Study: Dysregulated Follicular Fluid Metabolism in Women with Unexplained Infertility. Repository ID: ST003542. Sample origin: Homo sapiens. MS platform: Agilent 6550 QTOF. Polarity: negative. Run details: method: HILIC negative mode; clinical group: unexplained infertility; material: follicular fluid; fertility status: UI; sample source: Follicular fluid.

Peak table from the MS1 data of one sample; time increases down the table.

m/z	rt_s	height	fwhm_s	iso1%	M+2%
407.1166	93	9.4e2	19	-	-
490.9095	93	7.5e2	19	-	-
440.9848	98	1.3e3	19	-	-
317.8298	98	1.2e3	26	-	-
208.9122	98	1.2e3	21	-	-
375.8981	98	1.2e3	16	-	-
267.8482	98	8.7e2	31	-	-
432.9504	98	8.6e2	26	-	-
203.8321	98	8.3e2	25	-	-
161.8455	102	1.2e3	33	-	-
228.9873	106	1.2e3	22	-	-
134.8932	110	5.2e2	24	-	-
470.9213	115	7.9e2	48	-	-
274.0556	118	1.3e3	25	-	-
210.8418	118	1.3e3	81	-	-
412.9637	118	8.5e2	23	-	-
346.9909	118	6.8e2	32	-	-
334.8741	118	6.2e2	16	-	-
239.0138	118	5.7e2	18	-	-
225.9091	121	1.3e3	18	-	-
231.0453	121	1.3e3	12	-	-
143.8658	121	1.3e3	52	-	-
212.9400	121	1.3e3	18	-	-
145.0585	121	1.2e3	33	-	-
192.9357	121	1.0e3	10	-	-
173.1034	121	9.3e2	39	-	-
183.8778	121	9.1e2	13	-	-
263.8834	121	8.6e2	18	-	-
126.9030	121	7.5e2	22	-	-
265.8775	121	7.1e2	16	-	-
414.9686	121	6.7e2	18	-	-
206.9885	121	5.8e2	19	-	-
193.0106	121	5.2e2	12	-	-
472.9216	121	4.3e2	16	-	-
296.0502	124	1.0e3	29	-	-
318.9761	124	9.6e2	25	-	-
328.7572	124	7.7e2	61	-	-
214.9960	124	6.8e2	16	-	-
137.0245	124	5.9e2	18	-	-
382.0685	124	4.5e2	40	-	-
